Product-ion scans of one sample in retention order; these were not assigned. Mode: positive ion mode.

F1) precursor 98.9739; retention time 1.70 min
98.059:2;
98.974:100;
99.003:2

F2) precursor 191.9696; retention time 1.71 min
100.967:7;
118.992:17;
128.964:9;
131.929:17;
132.956:100;
142.947:11;
143.067:17;
146.996:12;
150.968:34;
155.972:9;
156.040:18;
161.099:14;
163.964:10;
165.009:11;
168.016:15;
168.949:9;
169.988:12;
172.973:10;
173.961:18;
173.985:12;
180.991:14;
181.024:8

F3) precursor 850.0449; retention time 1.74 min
125.032:4;
175.022:5;
255.235:5;
334.036:6;
359.944:4;
406.121:4;
431.942:4;
496.945:5;
528.051:4;
562.765:4;
563.966:5;
627.989:4;
655.678:4;
675.980:4;
697.009:5;
736.555:4;
772.367:9;
807.891:8;
808.004:100;
809.006:15;
809.194:7;
850.048:45

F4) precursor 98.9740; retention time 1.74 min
97.999:1;
98.974:100;
99.220:1

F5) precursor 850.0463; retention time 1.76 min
83.027:6;
175.030:5;
186.959:5;
212.915:6;
216.954:5;
233.955:5;
297.931:5;
319.930:5;
339.951:8;
369.955:6;
451.948:9;
543.953:7;
558.868:5;
649.073:7;
655.964:7;
675.969:8;
719.397:6;
754.806:6;
807.618:6;
807.997:100;
808.995:18;
850.045:38

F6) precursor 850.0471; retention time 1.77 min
167.944:5;
175.976:4;
255.915:4;
256.953:5;
268.927:7;
317.939:4;
359.934:4;
361.983:4;
431.951:4;
443.133:5;
559.836:5;
583.980:8;
622.931:6;
675.979:22;
695.996:4;
702.781:4;
708.703:6;
807.870:4;
808.001:100;
808.985:12;
811.822:4;
850.043:45

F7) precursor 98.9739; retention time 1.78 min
74.956:1;
98.974:100

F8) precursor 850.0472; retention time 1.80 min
175.027:6;
234.964:7;
245.934:6;
299.931:4;
359.938:6;
365.980:4;
451.798:6;
488.362:5;
523.945:6;
562.990:5;
563.934:4;
584.010:5;
640.887:6;
675.987:15;
695.992:9;
703.822:5;
716.938:6;
807.995:100;
808.925:5;
809.001:23;
810.012:4;
850.040:41

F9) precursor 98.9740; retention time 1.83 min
97.967:3;
98.974:100;
99.044:3;
99.058:2

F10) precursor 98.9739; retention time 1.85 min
98.974:100

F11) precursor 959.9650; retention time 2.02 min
90.975:3;
321.932:4;
347.917:3;
349.913:3;
395.479:5;
411.941:4;
427.973:4;
435.907:5;
497.310:3;
565.947:3;
602.945:5;
660.685:4;
669.863:4;
772.736:3;
790.984:3;
835.729:4;
858.032:3;
862.854:3;
886.479:4;
921.995:7;
958.007:7;
959.970:100

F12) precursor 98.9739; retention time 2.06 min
97.966:4;
97.994:6;
98.974:100;
99.046:3

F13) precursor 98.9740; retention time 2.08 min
97.967:1;
98.062:2;
98.974:100

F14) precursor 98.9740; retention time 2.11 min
98.823:2;
98.974:100

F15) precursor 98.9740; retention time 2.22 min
98.057:1;
98.974:100;
99.040:1

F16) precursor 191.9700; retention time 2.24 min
76.048:15;
84.957:7;
116.985:19;
128.982:9;
131.928:21;
131.971:7;
132.955:100;
133.923:11;
133.964:22;
142.953:9;
143.950:12;
145.007:16;
146.019:13;
146.050:10;
149.970:10;
150.967:15;
162.991:22;
165.005:8;
173.959:10;
174.965:21;
185.988:8;
191.973:21

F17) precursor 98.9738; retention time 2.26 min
98.949:3;
98.973:100;
99.050:2

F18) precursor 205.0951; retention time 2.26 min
98.974:62;
116.986:22;
118.068:10;
143.067:8;
144.978:34;
146.059:33;
158.014:10;
158.948:8;
158.972:8;
158.997:30;
162.986:12;
163.017:18;
176.980:18;
177.006:67;
181.000:8;
181.030:14;
183.022:9;
188.067:100;
189.058:11;
193.992:9;
195.019:30;
205.094:13

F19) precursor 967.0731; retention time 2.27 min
147.066:8;
238.968:7;
288.897:7;
425.839:8;
433.932:7;
434.935:9;
486.387:8;
503.109:8;
629.868:8;
677.985:6;
703.311:10;
783.722:7;
807.418:6;
821.757:6;
846.667:7;
899.910:6;
899.976:6;
922.011:100;
923.013:22;
923.937:11;
923.991:6;
962.987:14

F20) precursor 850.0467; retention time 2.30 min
217.947:4;
227.926:10;
254.964:4;
298.922:4;
317.934:6;
318.922:10;
320.960:6;
340.910:4;
429.930:4;
431.953:4;
460.348:5;
519.089:4;
563.970:13;
574.853:4;
635.958:5;
636.771:5;
675.970:10;
808.004:100;
808.813:4;
809.003:27;
809.993:6;
850.053:37

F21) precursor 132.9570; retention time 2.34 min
86.094:28;
121.995:18;
130.997:7;
132.955:100

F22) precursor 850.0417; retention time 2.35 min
115.035:8;
173.999:8;
212.913:8;
247.932:10;
295.901:8;
320.938:7;
337.945:8;
385.015:8;
441.991:7;
524.777:9;
612.651:9;
643.438:9;
675.980:12;
676.975:16;
700.010:8;
745.973:10;
807.877:15;
808.000:100;
808.985:12;
809.997:12;
823.160:9;
850.042:52

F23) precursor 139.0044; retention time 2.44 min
84.960:15;
96.079:15;
98.973:62;
116.982:37;
120.042:16;
120.994:100;
128.020:16;
134.993:20;
139.004:37

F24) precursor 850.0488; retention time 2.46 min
151.942:9;
258.946:10;
319.923:12;
348.975:13;
429.954:11;
431.925:10;
441.985:11;
444.884:10;
451.949:10;
519.488:8;
545.954:8;
564.002:11;
583.966:11;
655.977:9;
662.275:9;
675.984:17;
704.220:9;
723.747:9;
762.988:13;
808.004:100;
809.002:30;
850.048:76

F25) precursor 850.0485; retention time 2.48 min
247.932:6;
257.938:8;
280.001:7;
318.937:5;
332.987:8;
451.949:9;
461.988:6;
465.691:6;
468.881:5;
504.760:7;
523.961:13;
543.815:9;
552.016:5;
583.994:5;
593.244:9;
675.972:9;
698.801:6;
736.778:6;
759.910:7;
808.009:100;
809.004:10;
850.044:57

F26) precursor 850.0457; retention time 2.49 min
125.027:5;
197.034:4;
322.929:4;
358.444:4;
412.939:6;
461.019:7;
515.973:4;
543.956:5;
563.960:4;
631.544:5;
635.052:5;
641.064:4;
675.985:14;
694.001:4;
695.817:4;
756.788:6;
807.818:6;
807.902:9;
808.004:100;
809.022:11;
810.030:6;
850.049:41

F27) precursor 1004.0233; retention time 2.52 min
82.946:7;
83.020:18;
86.097:13;
169.944:9;
501.822:6;
641.787:8;
653.839:6;
728.680:10;
731.342:8;
743.296:11;
773.909:7;
779.776:14;
790.308:7;
851.791:6;
922.011:10;
934.065:8;
943.765:6;
943.993:100;
944.995:40;
945.277:6;
945.992:7;
946.408:7

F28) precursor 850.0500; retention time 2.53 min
254.966:6;
267.014:4;
292.917:4;
319.933:5;
329.976:5;
330.953:8;
359.947:6;
416.941:6;
471.964:5;
542.750:6;
546.535:6;
580.421:5;
607.374:5;
675.386:5;
675.976:16;
694.000:7;
699.150:4;
747.271:7;
761.809:4;
808.003:100;
808.990:16;
850.042:52

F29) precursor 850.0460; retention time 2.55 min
144.838:5;
173.975:6;
227.940:11;
236.954:5;
267.940:7;
328.978:8;
440.968:5;
451.970:6;
476.957:7;
513.352:7;
523.956:5;
563.961:5;
608.860:4;
619.085:5;
655.963:5;
656.364:6;
675.981:21;
683.901:4;
694.982:6;
759.848:6;
808.007:100;
808.998:11

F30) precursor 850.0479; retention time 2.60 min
164.959:5;
215.914:5;
232.919:4;
246.930:5;
257.927:4;
263.942:8;
340.920:8;
359.015:4;
359.939:7;
554.004:4;
556.921:4;
591.048:5;
673.758:5;
675.981:10;
676.927:5;
680.818:5;
713.730:4;
726.985:4;
779.793:5;
808.004:100;
809.006:16;
850.048:34

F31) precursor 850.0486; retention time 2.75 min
180.944:5;
196.061:4;
229.910:4;
245.933:4;
246.916:4;
339.922:6;
392.308:4;
453.945:4;
504.335:3;
543.958:4;
568.953:4;
582.856:5;
604.673:4;
675.982:11;
676.980:6;
694.000:6;
697.394:5;
779.788:5;
807.607:6;
808.002:100;
809.029:9;
850.046:49

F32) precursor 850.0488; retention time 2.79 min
135.000:5;
185.941:5;
230.910:5;
254.966:4;
256.969:5;
268.919:5;
277.952:4;
288.001:4;
368.995:5;
411.941:10;
431.913:6;
451.945:5;
610.874:6;
651.634:6;
665.863:5;
675.976:5;
693.977:4;
728.419:4;
806.007:5;
808.005:100;
808.996:24;
850.051:18

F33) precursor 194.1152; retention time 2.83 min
98.973:12;
124.961:4;
128.980:6;
132.955:8;
133.090:5;
135.038:13;
153.977:13;
158.990:5;
161.061:7;
164.988:5;
169.991:4;
171.988:16;
174.967:3;
177.005:12;
179.041:4;
189.993:4;
194.116:100

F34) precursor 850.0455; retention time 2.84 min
155.984:6;
225.927:6;
230.922:6;
232.922:6;
233.968:6;
243.940:10;
246.910:7;
317.933:10;
348.977:10;
379.925:6;
411.940:7;
431.958:7;
494.850:7;
505.444:7;
592.016:6;
655.991:6;
675.977:8;
807.930:7;
808.001:100;
809.009:24;
810.003:7;
850.037:27

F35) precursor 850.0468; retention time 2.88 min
221.888:7;
244.922:4;
256.938:5;
307.976:5;
358.936:5;
359.944:4;
367.005:4;
390.975:6;
404.840:5;
451.952:9;
563.945:5;
583.977:9;
635.972:5;
636.747:5;
654.912:8;
675.987:9;
677.994:5;
767.287:6;
775.875:5;
808.003:100;
808.991:19;
850.050:22

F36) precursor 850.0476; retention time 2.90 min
134.980:6;
175.989:5;
274.959:6;
305.961:5;
319.940:7;
386.987:6;
411.927:4;
427.028:4;
460.970:4;
543.958:4;
563.978:5;
615.047:5;
618.286:5;
675.975:7;
692.337:5;
727.331:6;
807.912:4;
808.006:100;
808.999:21;
809.932:5;
841.041:6;
850.049:41

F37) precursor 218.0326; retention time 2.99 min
98.943:10;
98.973:82;
116.981:26;
127.071:12;
140.067:11;
155.973:8;
157.014:9;
157.977:14;
158.013:8;
158.994:70;
161.134:12;
173.982:19;
174.981:23;
175.960:11;
177.006:100;
178.023:10;
178.925:9;
184.978:9;
191.029:15;
195.015:96;
216.076:13;
218.032:15

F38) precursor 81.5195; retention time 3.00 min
76.512:15;
79.017:100;
79.521:38

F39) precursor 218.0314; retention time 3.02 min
98.973:86;
116.985:24;
143.012:11;
149.007:9;
156.974:8;
157.059:9;
157.973:8;
158.009:15;
158.996:100;
173.982:9;
174.990:8;
175.979:10;
176.018:9;
176.982:10;
177.005:63;
194.959:10;
195.015:85;
196.924:11;
198.969:9;
199.991:10;
200.978:10;
201.001:10

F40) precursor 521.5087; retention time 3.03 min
95.008:14;
198.897:15;
300.001:19;
330.979:10;
363.002:14;
432.959:13;
434.262:11;
436.875:12;
442.478:17;
444.471:21;
448.816:11;
451.104:10;
453.953:15;
454.986:13;
475.426:13;
487.130:10;
498.489:100;
498.990:25;
503.068:14;
507.492:45;
508.001:20;
510.005:15

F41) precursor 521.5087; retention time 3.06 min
208.108:9;
263.843:11;
312.931:9;
318.906:9;
356.363:9;
368.327:10;
381.793:9;
394.948:11;
395.983:9;
411.990:10;
442.481:10;
453.968:11;
497.934:10;
498.492:100;
498.995:16;
499.493:11;
499.984:9;
501.286:9;
501.753:11;
507.509:44;
507.989:9;
510.011:38

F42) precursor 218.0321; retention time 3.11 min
89.054:34;
98.977:72;
105.070:23;
113.960:23;
116.986:61;
129.036:34;
141.009:27;
150.966:47;
156.979:49;
158.012:37;
158.041:32;
158.998:95;
160.929:25;
162.089:28;
171.034:24;
171.980:24;
173.984:24;
176.975:47;
177.007:96;
193.999:24;
195.016:100;
218.032:22

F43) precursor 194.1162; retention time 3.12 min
85.080:9;
116.994:11;
135.043:100;
152.930:13;
153.977:30;
159.075:5;
169.982:7;
175.018:15;
194.113:61

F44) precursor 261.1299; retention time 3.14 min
98.975:66;
116.985:26;
132.103:15;
140.000:22;
141.879:12;
143.084:10;
158.007:20;
158.985:15;
159.994:10;
160.989:10;
174.998:10;
177.005:100;
177.980:8;
195.018:38;
200.977:8;
218.032:37;
219.023:11;
231.033:21;
236.954:14;
237.023:13;
239.942:9;
261.133:74

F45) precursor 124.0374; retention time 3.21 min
82.979:4;
101.007:6;
103.957:4;
110.966:3;
113.963:6;
124.037:100

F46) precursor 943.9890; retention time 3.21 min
135.002:15;
212.915:9;
254.102:20;
305.180:9;
358.812:10;
390.798:10;
410.927:13;
411.007:12;
442.488:17;
452.932:9;
515.746:12;
548.763:12;
573.288:13;
574.871:11;
654.837:9;
657.461:10;
665.824:9;
720.241:11;
791.957:13;
838.796:13;
922.054:15;
943.998:100

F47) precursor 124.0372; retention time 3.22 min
97.989:2;
99.944:3;
113.962:11;
124.039:100

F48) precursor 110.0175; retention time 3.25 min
77.998:39;
86.007:16;
87.004:100;
88.003:15;
90.005:13;
95.993:15;
96.008:16;
97.008:18;
98.017:17;
98.973:9;
99.948:13;
100.941:11;
107.029:16

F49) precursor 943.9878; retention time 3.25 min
135.001:11;
395.486:8;
452.007:9;
452.932:14;
498.490:17;
544.378:9;
556.734:11;
624.659:9;
643.847:12;
677.992:14;
691.733:12;
740.474:12;
781.741:10;
791.246:8;
811.751:11;
824.799:9;
855.411:9;
902.647:8;
941.013:19;
941.466:9;
942.004:9;
943.997:100

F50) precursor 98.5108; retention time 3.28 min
77.997:15;
82.995:13;
87.002:100;
88.955:16;
96.007:12

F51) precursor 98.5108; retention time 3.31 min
87.004:100;
90.006:25;
96.008:29

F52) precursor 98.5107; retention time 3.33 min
82.995:15;
87.003:100;
90.944:9;
96.006:32;
96.994:28

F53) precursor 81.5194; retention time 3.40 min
76.506:10;
76.578:9;
79.017:100;
79.039:6;
79.519:25

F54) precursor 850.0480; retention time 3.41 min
109.024:8;
152.994:7;
212.145:6;
359.943:9;
369.032:5;
563.969:6;
585.855:5;
655.977:9;
668.766:6;
675.957:12;
675.986:10;
682.228:6;
686.786:6;
705.362:5;
751.214:6;
768.868:6;
799.464:6;
807.999:100;
809.010:13;
828.496:6;
847.321:7;
850.042:54

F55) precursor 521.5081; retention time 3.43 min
245.938:10;
277.870:9;
296.811:11;
298.810:15;
310.167:9;
318.146:9;
346.890:9;
357.881:9;
376.332:11;
378.803:10;
389.232:11;
395.989:9;
397.263:9;
451.483:10;
454.476:9;
475.444:11;
476.908:11;
498.371:10;
498.494:100;
505.825:11;
507.494:22;
507.996:22

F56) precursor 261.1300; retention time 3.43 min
85.064:7;
98.975:20;
114.968:7;
140.072:6;
143.050:6;
158.992:10;
159.113:7;
163.004:7;
177.002:19;
178.009:7;
179.037:6;
195.015:27;
196.018:6;
199.060:13;
200.022:7;
219.030:6;
225.147:6;
231.992:8;
237.022:6;
238.021:10;
243.111:6;
261.129:100

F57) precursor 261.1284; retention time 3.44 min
98.975:14;
116.984:23;
121.099:5;
135.007:6;
140.000:6;
158.015:13;
158.994:21;
177.006:44;
179.902:7;
187.022:6;
195.016:29;
195.968:9;
196.016:6;
200.019:6;
202.928:5;
214.011:6;
218.032:9;
219.998:9;
225.176:7;
236.957:6;
238.024:8;
261.128:100

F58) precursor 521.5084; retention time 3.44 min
147.075:14;
221.037:11;
244.913:11;
250.910:14;
330.970:27;
344.904:15;
352.891:17;
386.476:11;
414.778:11;
423.468:11;
432.812:11;
443.998:19;
449.871:12;
466.137:12;
489.490:29;
498.489:100;
498.995:18;
499.940:12;
507.497:37;
507.999:18;
509.989:11;
519.226:14

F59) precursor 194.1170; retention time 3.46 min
98.977:6;
109.957:7;
130.999:6;
133.948:7;
134.062:4;
134.993:7;
135.043:28;
151.944:7;
151.980:7;
153.975:28;
167.029:9;
170.953:5;
171.990:5;
172.978:6;
175.018:5;
177.120:5;
183.049:5;
183.967:7;
184.101:7;
189.999:5;
190.954:5;
194.119:100

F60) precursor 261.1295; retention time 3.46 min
98.972:10;
110.990:10;
116.986:6;
140.005:5;
140.999:4;
158.012:7;
158.997:25;
161.010:4;
161.028:5;
165.086:4;
176.026:5;
177.003:10;
193.036:11;
199.981:5;
214.971:6;
218.999:6;
219.016:6;
221.048:6;
239.884:6;
249.141:5;
250.967:8;
261.132:100

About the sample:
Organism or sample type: Mus musculus
Acquired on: maXis
Health: autism spectrum disorder model
Study: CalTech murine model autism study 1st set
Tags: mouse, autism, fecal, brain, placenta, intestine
